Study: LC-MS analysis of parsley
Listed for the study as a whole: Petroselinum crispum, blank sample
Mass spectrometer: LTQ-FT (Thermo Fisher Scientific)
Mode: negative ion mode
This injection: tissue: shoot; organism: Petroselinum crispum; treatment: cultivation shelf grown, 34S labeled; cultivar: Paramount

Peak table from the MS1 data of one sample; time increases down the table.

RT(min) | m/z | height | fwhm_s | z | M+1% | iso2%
34.00 | 475.146 | 4.2e4 | 14 | - | - | -
34.00 | 437.203 | 2.7e4 | 28 | - | - | -
34.00 | 1131.308 | 2.6e4 | 8 | 1 | 56 | -
34.03 | 755.262 | 7.9e4 | 13 | 1 | 32 | -
34.03 | 539.198 | 6.5e4 | 24 | 1 | 26 | -
34.03 | 285.062 | 5.2e4 | 15 | - | - | -
34.03 | 743.204 | 2.6e4 | 13 | - | - | -
34.06 | 457.135 | 1.1e5 | 28 | 1 | 20 | -
34.06 | 965.279 | 7.2e4 | 16 | 1 | 49 | 19
34.06 | 731.204 | 5.2e4 | 17 | 1 | 37 | -
34.06 | 977.279 | 2.4e4 | 10 | 1 | 38 | -
34.09 | 825.303 | 3.5e4 | 22 | 1 | 44 | -
34.09 | 477.162 | 3.0e4 | 22 | 1 | 24 | -
34.09 | 923.304 | 3.0e4 | 22 | 1 | 44 | -
34.09 | 691.303 | 2.2e4 | 15 | - | - | -
34.12 | 769.277 | 4.7e4 | 27 | 1 | 36 | -
34.12 | 447.139 | 2.7e4 | 13 | - | - | -
34.15 | 863.284 | 2.7e4 | 11 | - | - | -
34.18 | 481.193 | 1.2e5 | 17 | 1 | 26 | -
34.18 | 435.187 | 2.6e4 | 31 | - | - | -
34.18 | 735.319 | 2.3e4 | 12 | 1 | 44 | -
34.25 | 871.345 | 8.6e4 | 20 | 1 | 34 | 12
34.25 | 235.119 | 4.1e4 | 14 | - | - | -
34.25 | 1120.627 | 3.5e4 | 36 | - | - | -
34.25 | 1124.128 | 3.1e4 | 40 | - | - | -
34.25 | 677.027 | 3.1e4 | 40 | - | - | -
34.25 | 614.164 | 2.5e4 | 21 | - | - | -
34.25 | 481.137 | 2.4e4 | 42 | - | - | -
34.25 | 1122.375 | 2.4e4 | 38 | - | - | -
34.28 | 430.157 | 1.1e5 | 18 | 1 | 14 | -
34.28 | 501.183 | 9.6e4 | 31 | 1 | 17 | -
34.28 | 403.138 | 6.9e4 | 27 | 1 | 17 | 30
34.28 | 697.256 | 5.2e4 | 16 | 1 | 35 | -
34.28 | 606.240 | 4.8e4 | 22 | 1 | 31 | -
34.28 | 849.361 | 3.9e4 | 20 | 1 | 45 | -
34.28 | 395.192 | 3.2e4 | 36 | - | - | -
34.28 | 497.128 | 3.1e4 | 18 | - | - | -
34.28 | 570.241 | 2.6e4 | 19 | - | - | -
34.28 | 515.235 | 2.4e4 | 16 | - | - | -
34.32 | 565.250 | 5.8e4 | 16 | 1 | 35 | -
34.32 | 788.240 | 3.5e4 | 14 | 1 | 28 | -
34.32 | 413.158 | 3.2e4 | 25 | 1 | 45 | -
34.32 | 690.943 | 2.3e4 | 14 | - | - | -
34.32 | 235.118 | 2.2e4 | 31 | - | - | -
34.32 | 518.466 | 2.2e4 | 44 | - | - | -
34.35 | 717.282 | 2.3e4 | 27 | 1 | 37 | -
34.35 | 675.308 | 2.3e4 | 16 | 1 | 45 | -
34.38 | 393.177 | 1.1e5 | 30 | 1 | 20 | -
34.38 | 731.261 | 7.3e4 | 16 | 1 | 34 | -
34.38 | 623.162 | 5.1e4 | 20 | 1 | 38 | -
34.38 | 507.172 | 3.0e4 | 16 | - | - | -
34.38 | 685.256 | 2.3e4 | 14 | - | - | -
34.41 | 417.140 | 5.4e4 | 14 | 1 | 16 | -
34.41 | 641.172 | 4.9e4 | 18 | 1 | 36 | -
34.41 | 463.146 | 2.7e4 | 12 | - | - | -
34.45 | 281.124 | 8.1e4 | 16 | 1 | 10 | -
34.45 | 503.177 | 6.2e4 | 14 | 1 | 19 | -
34.45 | 449.203 | 4.6e4 | 18 | 1 | 16 | -
34.48 | 285.062 | 3.7e4 | 16 | - | - | -
34.48 | 329.088 | 3.5e4 | 16 | 1 | 20 | -
34.52 | 535.203 | 2.4e4 | 12 | - | - | -
34.55 | 663.214 | 4.8e4 | 26 | 1 | 30 | -
34.55 | 847.215 | 4.3e4 | 14 | 1 | 37 | -
34.55 | 793.313 | 3.0e4 | 12 | 1 | 39 | -
34.55 | 585.146 | 2.3e4 | 10 | 1 | 26 | -
34.58 | 527.235 | 7.5e4 | 18 | 1 | 24 | -
34.58 | 647.256 | 4.9e4 | 12 | 1 | 32 | -
34.58 | 453.161 | 2.9e4 | 12 | - | - | -
34.58 | 497.151 | 2.3e4 | 12 | 1 | 24 | -
34.62 | 607.188 | 7.2e4 | 20 | 1 | 21 | -
34.62 | 691.302 | 5.5e4 | 16 | 1 | 34 | -
34.62 | 781.314 | 2.5e4 | 12 | 1 | 37 | -
34.62 | 391.161 | 2.3e4 | 75 | - | - | -
34.66 | 671.313 | 2.9e4 | 12 | 1 | 35 | -
34.72 | 631.246 | 6.0e4 | 17 | 1 | 28 | -
34.75 | 509.224 | 3.9e4 | 17 | 1 | 24 | -
34.75 | 285.098 | 3.5e4 | 21 | 1 | 19 | -
34.75 | 585.183 | 3.2e4 | 19 | 1 | 29 | -
34.75 | 407.045 | 2.7e4 | 17 | - | - | -
34.78 | 609.240 | 5.3e4 | 14 | 1 | 22 | -
34.82 | 717.188 | 7.8e4 | 14 | 1 | 32 | 9
34.82 | 757.183 | 2.3e4 | 10 | 1 | 40 | -
34.86 | 324.138 | 8.5e4 | 24 | 1 | 13 | -
34.86 | 471.208 | 5.1e4 | 16 | 1 | 23 | -
34.86 | 749.345 | 4.0e4 | 13 | 1 | 24 | -
34.89 | 933.288 | 3.1e4 | 12 | 1 | 42 | 14
34.93 | 761.308 | 2.6e4 | 16 | 1 | 43 | -
34.93 | 841.298 | 2.2e4 | 14 | 1 | 39 | -
34.96 | 749.308 | 3.5e4 | 12 | 1 | 27 | -
34.96 | 541.214 | 2.6e4 | 13 | - | - | -
34.96 | 725.251 | 2.3e4 | 16 | 1 | 25 | -
34.96 | 711.272 | 2.2e4 | 11 | 1 | 28 | -
34.99 | 615.250 | 2.5e4 | 23 | 1 | 22 | -
35.02 | 437.166 | 9.4e4 | 19 | 1 | 18 | -
35.02 | 665.230 | 5.0e4 | 24 | 1 | 32 | -
35.05 | 481.193 | 5.8e4 | 19 | 1 | 22 | -
35.08 | 569.209 | 3.5e4 | 21 | 1 | 25 | -
35.08 | 519.136 | 2.5e4 | 11 | 1 | 25 | -
35.08 | 343.103 | 2.5e4 | 17 | 1 | 17 | -
35.11 | 835.215 | 7.8e4 | 11 | 1 | 38 | -
35.11 | 843.277 | 3.8e4 | 13 | 1 | 36 | 12
35.14 | 561.146 | 9.1e4 | 15 | 1 | 28 | -
35.14 | 517.120 | 7.7e4 | 24 | 1 | 19 | -
35.14 | 517.156 | 5.7e4 | 24 | 1 | 25 | -
35.14 | 901.320 | 2.3e4 | 13 | 1 | 51 | -
35.17 | 563.162 | 3.0e4 | 26 | 1 | 32 | -
35.17 | 935.267 | 2.4e4 | 19 | 1 | 34 | -
35.21 | 525.219 | 2.9e4 | 24 | - | - | -
35.24 | 539.198 | 6.4e4 | 22 | 1 | 26 | -
35.24 | 813.303 | 3.0e4 | 15 | 1 | 36 | -
35.30 | 387.130 | 3.9e4 | 17 | 1 | 20 | -
35.30 | 477.161 | 3.2e4 | 18 | - | - | -
35.30 | 871.345 | 2.8e4 | 13 | 1 | 35 | -
35.33 | 681.261 | 4.7e4 | 13 | 1 | 33 | -
35.33 | 427.182 | 3.1e4 | 13 | 1 | 19 | -
35.33 | 511.146 | 2.2e4 | 17 | 1 | 30 | -
35.36 | 285.061 | 3.5e4 | 14 | 1 | 12 | -
35.39 | 709.292 | 3.6e4 | 22 | 1 | 34 | -
35.42 | 655.151 | 4.2e4 | 18 | 1 | 23 | -
35.42 | 659.276 | 4.0e4 | 22 | 1 | 33 | -
35.49 | 587.256 | 7.0e4 | 19 | 1 | 22 | -
35.49 | 485.188 | 4.3e4 | 17 | 1 | 26 | -
35.49 | 805.335 | 4.1e4 | 17 | 1 | 38 | -
35.49 | 455.097 | 3.9e4 | 20 | 1 | 23 | -
35.53 | 777.339 | 3.7e4 | 22 | 1 | 32 | -
35.53 | 749.308 | 3.3e4 | 17 | 1 | 41 | -
35.53 | 885.360 | 2.8e4 | 15 | 1 | 35 | 14
35.53 | 513.183 | 2.5e4 | 17 | - | - | -
35.57 | 835.345 | 1.2e5 | 15 | 1 | 34 | 9
35.57 | 761.308 | 5.6e4 | 15 | 1 | 30 | -
35.57 | 369.083 | 3.6e4 | 22 | 1 | 20 | -
35.57 | 442.157 | 2.6e4 | 19 | 1 | 20 | -
35.57 | 939.392 | 2.5e4 | 16 | 1 | 48 | -
35.57 | 811.324 | 2.3e4 | 17 | 1 | 28 | -
35.60 | 461.166 | 8.4e4 | 22 | 1 | 20 | -
35.60 | 523.203 | 4.5e4 | 25 | 1 | 26 | -
35.60 | 393.177 | 3.9e4 | 20 | 1 | 19 | -
35.64 | 457.193 | 6.8e4 | 14 | 1 | 18 | -
35.64 | 711.141 | 3.3e4 | 20 | 1 | 41 | -
35.76 | 529.250 | 8.3e4 | 16 | 1 | 24 | -
35.76 | 515.234 | 5.2e4 | 20 | - | - | -
35.76 | 487.146 | 2.5e4 | 35 | - | - | -
35.80 | 967.461 | 2.8e4 | 14 | 1 | 51 | -
35.80 | 865.356 | 2.4e4 | 16 | 1 | 39 | -
35.80 | 737.287 | 2.3e4 | 12 | 1 | 35 | -
35.80 | 641.173 | 2.3e4 | 22 | - | - | -
35.80 | 893.315 | 2.3e4 | 18 | 1 | 46 | -
35.80 | 521.188 | 2.2e4 | 24 | 1 | 24 | -
35.83 | 809.344 | 6.9e4 | 14 | 1 | 45 | -
35.83 | 795.330 | 3.8e4 | 14 | 1 | 36 | -
35.83 | 475.146 | 2.9e4 | 26 | - | - | -
35.83 | 801.246 | 2.4e4 | 12 | - | - | -
35.86 | 783.236 | 1.1e5 | 26 | - | - | -
35.86 | 707.241 | 9.4e4 | 12 | 1 | 32 | 8
35.86 | 353.145 | 5.9e4 | 16 | 1 | 13 | -
35.86 | 687.213 | 2.9e4 | 14 | - | - | -
35.86 | 673.272 | 2.8e4 | 26 | 1 | 29 | -
35.86 | 667.188 | 2.3e4 | 16 | - | - | -
35.86 | 1173.412 | 2.2e4 | 12 | 1 | 65 | -
35.90 | 787.210 | 4.4e4 | 20 | 1 | 45 | -
35.90 | 689.149 | 3.7e4 | 28 | 1 | 31 | -
35.90 | 654.201 | 3.6e4 | 28 | - | - | -
35.90 | 509.224 | 3.5e4 | 24 | 1 | 30 | -
35.90 | 633.241 | 3.1e4 | 14 | 1 | 29 | -
35.90 | 813.246 | 2.6e4 | 24 | 1 | 30 | -
35.90 | 759.273 | 2.4e4 | 30 | 1 | 48 | -
35.90 | 769.220 | 2.3e4 | 12 | 1 | 40 | -
35.93 | 614.186 | 2.4e4 | 33 | - | - | -
35.93 | 163.040 | 2.2e4 | 26 | - | - | -
35.97 | 805.220 | 2.7e4 | 16 | 1 | 35 | -
36.00 | 943.403 | 8.9e4 | 14 | 1 | 43 | -
36.00 | 508.212 | 4.3e4 | 22 | - | - | -
36.00 | 409.098 | 3.3e4 | 14 | - | - | -
36.00 | 771.236 | 2.7e4 | 26 | 1 | 40 | -
36.00 | 614.196 | 2.5e4 | 16 | - | - | -
36.04 | 941.351 | 1.2e5 | 26 | 1 | 45 | 14
36.04 | 909.383 | 8.6e4 | 16 | 1 | 40 | -
36.04 | 991.425 | 5.0e4 | 18 | 1 | 51 | 18
36.04 | 831.292 | 3.7e4 | 30 | 1 | 43 | -
36.07 | 833.309 | 1.2e5 | 20 | 1 | 47 | -
36.07 | 671.256 | 4.4e4 | 28 | - | - | -
36.10 | 805.335 | 5.9e4 | 24 | 1 | 36 | -
36.10 | 784.239 | 3.9e4 | 24 | 1 | 25 | -
36.10 | 812.317 | 2.8e4 | 24 | - | - | -
36.13 | 372.102 | 8.5e4 | 32 | 1 | 13 | -
36.13 | 433.208 | 3.5e4 | 13 | - | - | -
36.13 | 253.093 | 2.7e4 | 47 | - | - | -
36.16 | 965.258 | 8.2e4 | 15 | 1 | 46 | 19
36.16 | 685.199 | 4.0e4 | 15 | 1 | 42 | -
36.16 | 655.152 | 3.6e4 | 20 | 1 | 28 | -
36.16 | 763.303 | 2.7e4 | 22 | 1 | 48 | -
36.16 | 889.336 | 2.4e4 | 19 | 1 | 70 | -
36.19 | 563.235 | 4.7e4 | 24 | 1 | 28 | -
36.19 | 741.261 | 2.5e4 | 12 | - | - | -
36.19 | 630.170 | 2.5e4 | 13 | 2 | 57 | -
36.22 | 769.256 | 1.0e5 | 20 | 1 | 39 | 8
36.22 | 1093.364 | 9.9e4 | 20 | 1 | 55 | 18
36.22 | 823.252 | 8.9e4 | 12 | 1 | 35 | -
36.22 | 453.161 | 8.3e4 | 27 | 1 | 24 | -
36.22 | 713.303 | 5.0e4 | 23 | 1 | 45 | -
36.22 | 927.372 | 4.9e4 | 18 | 1 | 59 | -
36.22 | 483.199 | 2.8e4 | 28 | - | - | -
36.22 | 709.257 | 2.6e4 | 14 | - | - | -
36.22 | 789.319 | 2.2e4 | 18 | 1 | 38 | -
36.26 | 777.340 | 5.5e4 | 15 | 1 | 31 | -
36.26 | 885.288 | 4.5e4 | 14 | 1 | 41 | -
36.26 | 1123.374 | 4.1e4 | 18 | 1 | 50 | -
36.26 | 995.309 | 2.6e4 | 12 | 1 | 48 | -
36.29 | 387.130 | 9.8e4 | 15 | 1 | 16 | -
36.29 | 617.230 | 3.5e4 | 29 | 1 | 27 | -
36.29 | 681.261 | 3.0e4 | 12 | 1 | 30 | -
36.29 | 483.200 | 2.5e4 | 8 | - | - | -
36.33 | 433.208 | 1.2e5 | 15 | 1 | 18 | -
36.33 | 433.135 | 1.1e5 | 17 | 1 | 19 | -
36.33 | 293.124 | 4.9e4 | 21 | - | - | -
36.33 | 981.404 | 4.9e4 | 14 | 1 | 40 | -
36.38 | 811.278 | 3.8e4 | 15 | 1 | 32 | -
36.38 | 969.394 | 2.9e4 | 17 | 1 | 51 | 16
36.38 | 451.218 | 2.5e4 | 11 | 1 | 24 | -
36.45 | 517.120 | 2.5e4 | 13 | 1 | 17 | -
36.45 | 503.177 | 2.3e4 | 17 | 1 | 27 | -
36.48 | 983.338 | 3.6e4 | 12 | 1 | 40 | -
36.51 | 971.364 | 3.4e4 | 10 | 1 | 36 | -
36.51 | 391.161 | 3.4e4 | 50 | - | - | -
36.51 | 983.374 | 3.2e4 | 13 | 1 | 41 | 21
36.51 | 1137.319 | 3.2e4 | 11 | 1 | 49 | -
36.51 | 361.150 | 2.8e4 | 23 | 1 | 20 | -
36.54 | 1125.343 | 6.3e4 | 11 | 1 | 58 | 22
36.54 | 1137.354 | 3.7e4 | 11 | 1 | 42 | -
36.58 | 533.151 | 5.8e4 | 31 | 1 | 28 | -
36.58 | 539.235 | 4.5e4 | 15 | 1 | 21 | -
36.58 | 605.172 | 2.4e4 | 27 | 1 | 40 | -
36.61 | 425.166 | 7.1e4 | 15 | 1 | 19 | -
36.61 | 525.219 | 6.4e4 | 15 | 1 | 21 | -
36.61 | 773.178 | 3.4e4 | 17 | 1 | 36 | -
36.61 | 527.235 | 2.9e4 | 25 | 1 | 34 | -
36.61 | 839.273 | 2.5e4 | 9 | 1 | 42 | -
36.64 | 1279.324 | 7.4e4 | 13 | 1 | 61 | 20
36.64 | 1071.321 | 3.5e4 | 17 | 1 | 51 | -
36.64 | 1147.376 | 3.0e4 | 15 | 1 | 56 | 24
36.67 | 433.172 | 2.9e4 | 27 | - | - | -
36.67 | 681.240 | 2.7e4 | 14 | 1 | 38 | -
36.70 | 1233.319 | 5.5e4 | 12 | 1 | 52 | 28
36.70 | 857.200 | 5.1e4 | 14 | 1 | 32 | -
36.70 | 609.204 | 4.4e4 | 27 | 1 | 27 | -
36.70 | 733.256 | 3.8e4 | 25 | 1 | 47 | -
36.70 | 543.193 | 3.2e4 | 17 | 1 | 21 | -
36.73 | 785.251 | 7.0e4 | 16 | 1 | 40 | -
36.73 | 431.156 | 6.9e4 | 29 | 1 | 22 | -
36.73 | 541.214 | 2.7e4 | 21 | 1 | 35 | -
36.77 | 563.162 | 3.0e4 | 40 | - | - | -
36.80 | 885.267 | 1.1e5 | 19 | 1 | 39 | 13
36.80 | 771.199 | 3.3e4 | 16 | 1 | 33 | -
36.80 | 377.182 | 2.6e4 | 18 | - | - | -
36.80 | 571.225 | 2.4e4 | 17 | 1 | 28 | -
36.84 | 351.166 | 2.4e4 | 19 | - | - | -
36.90 | 1187.312 | 8.6e4 | 12 | 1 | 61 | 24
36.90 | 603.193 | 7.8e4 | 23 | 1 | 37 | 5
36.90 | 379.161 | 5.4e4 | 29 | - | - | -
36.90 | 727.173 | 2.9e4 | 20 | 1 | 37 | -
36.90 | 1055.364 | 2.5e4 | 16 | 1 | 63 | -
36.93 | 457.193 | 6.1e4 | 17 | 1 | 22 | -
36.93 | 579.266 | 3.2e4 | 16 | 1 | 25 | -
36.93 | 1379.358 | 2.2e4 | 11 | 1 | 78 | -
36.96 | 497.224 | 6.4e4 | 25 | - | - | -
36.96 | 529.156 | 5.1e4 | 28 | - | - | -
36.96 | 399.093 | 4.0e4 | 28 | - | - | -
36.96 | 765.282 | 3.2e4 | 15 | 1 | 40 | -
36.96 | 411.187 | 2.4e4 | 15 | - | - | -
36.96 | 253.093 | 2.3e4 | 47 | - | - | -
37.00 | 1139.292 | 9.9e4 | 13 | 1 | 53 | 25
37.03 | 779.240 | 8.8e4 | 15 | 1 | 40 | 12
37.03 | 487.109 | 4.1e4 | 31 | 1 | 23 | -
37.05 | 435.187 | 4.2e4 | 23 | 1 | 26 | -
37.05 | 789.282 | 4.0e4 | 13 | 1 | 30 | -
37.05 | 873.340 | 3.0e4 | 17 | 1 | 41 | -
37.08 | 461.203 | 1.1e5 | 41 | 1 | 28 | -
37.08 | 507.200 | 2.7e4 | 41 | - | - | -
37.11 | 873.303 | 2.5e4 | 15 | 1 | 43 | -
37.15 | 685.162 | 1.2e5 | 17 | 1 | 30 | -
37.15 | 755.183 | 8.5e4 | 15 | 1 | 46 | 14
37.18 | 1097.300 | 4.9e4 | 14 | 1 | 72 | 15
37.18 | 579.230 | 4.3e4 | 17 | 1 | 28 | -
37.18 | 897.397 | 2.8e4 | 21 | 1 | 55 | -
37.21 | 885.360 | 4.4e4 | 14 | 1 | 28 | -
37.21 | 748.239 | 3.7e4 | 22 | 1 | 24 | -
37.21 | 519.172 | 2.6e4 | 18 | 1 | 39 | -
37.21 | 981.383 | 2.2e4 | 12 | - | - | -
37.24 | 464.141 | 7.0e4 | 14 | 1 | 19 | -
37.24 | 909.362 | 4.4e4 | 19 | 1 | 76 | -
37.24 | 835.324 | 4.2e4 | 14 | 1 | 35 | -
37.24 | 757.257 | 3.6e4 | 18 | 1 | 45 | -
37.24 | 804.239 | 3.4e4 | 14 | 1 | 39 | -
37.24 | 614.139 | 3.1e4 | 20 | - | - | -
37.24 | 552.726 | 2.3e4 | 16 | - | - | -
37.28 | 535.167 | 1.0e5 | 20 | 1 | 32 | -
37.28 | 817.313 | 9.9e4 | 16 | 1 | 38 | 11
37.28 | 519.215 | 4.8e4 | 78 | - | - | -
37.28 | 437.122 | 4.5e4 | 18 | 1 | 22 | 27
37.28 | 269.103 | 3.9e4 | 18 | 1 | 25 | -
37.28 | 883.344 | 2.8e4 | 20 | 1 | 45 | -
37.28 | 856.209 | 2.4e4 | 14 | 1 | 35 | -
37.28 | 889.297 | 2.3e4 | 13 | - | - | -
37.28 | 1348.940 | 2.2e4 | 37 | - | - | -
37.32 | 747.235 | 1.1e5 | 20 | - | - | -
37.32 | 967.403 | 4.4e4 | 14 | 1 | 38 | -
37.32 | 725.214 | 4.2e4 | 16 | 1 | 29 | -
37.32 | 899.377 | 4.1e4 | 16 | 1 | 41 | -
37.32 | 907.346 | 3.6e4 | 18 | 1 | 56 | -
37.32 | 613.235 | 3.1e4 | 20 | - | - | -
37.32 | 614.160 | 2.6e4 | 27 | - | - | -
37.32 | 721.292 | 2.5e4 | 11 | 1 | 39 | -
37.32 | 531.112 | 2.5e4 | 18 | - | - | -
37.32 | 907.309 | 2.3e4 | 12 | 1 | 43 | 41
37.35 | 519.245 | 9.7e4 | 16 | 1 | 21 | -
37.35 | 737.287 | 8.9e4 | 14 | 1 | 32 | -
37.39 | 861.303 | 9.3e4 | 14 | 1 | 39 | -
37.39 | 427.182 | 4.7e4 | 16 | 1 | 15 | -
37.39 | 689.192 | 3.7e4 | 19 | - | - | -
37.39 | 661.292 | 3.0e4 | 20 | - | - | -
37.42 | 845.345 | 9.6e4 | 11 | 1 | 42 | -
37.42 | 758.249 | 6.3e4 | 11 | 1 | 33 | -
37.42 | 433.208 | 5.9e4 | 27 | - | - | -
37.42 | 787.303 | 5.5e4 | 15 | 1 | 48 | -
37.42 | 539.235 | 2.5e4 | 20 | - | - | -
37.45 | 509.151 | 6.4e4 | 22 | 1 | 27 | -
37.45 | 517.156 | 3.3e4 | 26 | 1 | 29 | -
37.48 | 661.235 | 3.5e4 | 21 | 1 | 37 | -
37.48 | 801.246 | 3.3e4 | 15 | 1 | 42 | -
37.48 | 253.093 | 2.2e4 | 60 | - | - | -
37.51 | 682.198 | 5.2e4 | 15 | 1 | 29 | -
37.51 | 335.135 | 5.2e4 | 21 | 1 | 17 | -
37.51 | 423.161 | 3.6e4 | 17 | 1 | 16 | -
37.54 | 356.098 | 1.0e5 | 17 | 1 | 15 | -
37.54 | 579.266 | 4.7e4 | 13 | 1 | 38 | -
37.54 | 799.210 | 2.6e4 | 11 | 1 | 41 | -
37.57 | 874.333 | 3.4e4 | 11 | 1 | 55 | -
37.57 | 820.323 | 2.9e4 | 11 | 1 | 38 | -
37.60 | 363.092 | 7.9e4 | 33 | 1 | 17 | -
37.60 | 1052.254 | 4.5e4 | 12 | 1 | 59 | -
37.60 | 923.378 | 3.3e4 | 15 | 1 | 43 | -
37.60 | 1155.306 | 3.0e4 | 15 | 1 | 65 | -
37.60 | 629.267 | 2.5e4 | 22 | 1 | 29 | -
37.60 | 1031.289 | 2.2e4 | 10 | 1 | 48 | -
37.60 | 853.372 | 2.2e4 | 12 | 1 | 37 | -
37.63 | 789.319 | 1.1e5 | 40 | 1 | 33 | 9
37.63 | 463.219 | 8.0e4 | 19 | 1 | 24 | -
37.63 | 1159.374 | 6.3e4 | 13 | 1 | 58 | 21
37.63 | 1213.385 | 6.1e4 | 13 | 1 | 53 | 24
37.63 | 881.328 | 5.7e4 | 13 | 1 | 45 | -
37.63 | 803.318 | 3.0e4 | 11 | 1 | 34 | 21
37.63 | 651.251 | 2.6e4 | 15 | - | - | -
37.63 | 796.324 | 2.3e4 | 11 | 1 | 56 | -
37.63 | 827.317 | 2.2e4 | 15 | 1 | 38 | -
37.67 | 977.389 | 4.2e4 | 11 | 1 | 49 | -
37.67 | 953.424 | 3.7e4 | 13 | 1 | 48 | -
37.67 | 437.203 | 3.4e4 | 27 | - | - | -
37.67 | 955.403 | 3.2e4 | 13 | 1 | 41 | -
37.67 | 899.414 | 2.7e4 | 15 | 1 | 42 | -
37.70 | 899.377 | 5.6e4 | 14 | 1 | 48 | -
37.70 | 695.647 | 5.0e4 | 16 | - | - | -
37.70 | 875.413 | 4.4e4 | 12 | 1 | 42 | -
37.70 | 785.251 | 3.8e4 | 27 | 1 | 44 | -
37.73 | 877.392 | 6.0e4 | 12 | 1 | 29 | -
37.73 | 761.288 | 5.8e4 | 18 | 1 | 36 | -
37.73 | 1133.323 | 4.2e4 | 12 | 1 | 44 | -
37.73 | 1131.344 | 3.2e4 | 16 | 1 | 50 | -
37.73 | 1233.355 | 2.5e4 | 14 | 1 | 76 | -
37.73 | 614.153 | 2.3e4 | 12 | - | - | -
37.73 | 690.919 | 2.3e4 | 7 | - | - | -
37.73 | 391.197 | 2.2e4 | 22 | - | - | -
37.76 | 863.298 | 6.4e4 | 18 | 1 | 40 | -
37.76 | 1089.333 | 4.1e4 | 10 | 1 | 50 | -
37.76 | 625.177 | 3.1e4 | 22 | 1 | 31 | -
37.78 | 831.350 | 2.7e4 | 10 | - | - | -
37.81 | 719.276 | 1.2e5 | 12 | 1 | 38 | -
37.81 | 771.199 | 7.8e4 | 16 | 1 | 37 | -
37.81 | 763.267 | 7.7e4 | 12 | 1 | 36 | 11
37.81 | 393.177 | 7.1e4 | 16 | 1 | 19 | -
37.81 | 1155.325 | 3.3e4 | 11 | 1 | 52 | -
37.81 | 387.166 | 2.9e4 | 48 | - | - | -
37.84 | 713.302 | 2.7e4 | 11 | 1 | 42 | -
37.84 | 655.261 | 2.2e4 | 18 | 1 | 47 | -
37.87 | 427.182 | 2.5e4 | 15 | - | - | -
37.91 | 759.272 | 4.1e4 | 14 | 1 | 43 | -
37.91 | 531.172 | 4.0e4 | 17 | 1 | 27 | -
37.91 | 495.208 | 3.1e4 | 19 | 1 | 22 | -
37.91 | 501.162 | 2.7e4 | 19 | 1 | 22 | -
37.94 | 375.166 | 9.5e4 | 28 | 1 | 16 | -
37.94 | 523.204 | 4.0e4 | 28 | 1 | 23 | -
37.98 | 435.187 | 6.9e4 | 37 | 1 | 23 | -
37.98 | 1051.260 | 5.2e4 | 14 | 1 | 44 | -
37.98 | 503.177 | 3.7e4 | 61 | - | - | -
37.98 | 599.162 | 2.5e4 | 17 | 1 | 32 | -
38.01 | 433.172 | 4.5e4 | 18 | 1 | 21 | -
38.01 | 567.230 | 2.2e4 | 19 | - | - | -
38.04 | 725.135 | 4.5e4 | 7 | - | - | -
38.04 | 607.261 | 2.5e4 | 47 | 1 | 36 | -
38.07 | 1159.339 | 5.1e4 | 11 | 1 | 74 | 23
38.10 | 1089.746 | 3.4e4 | 13 | - | - | -
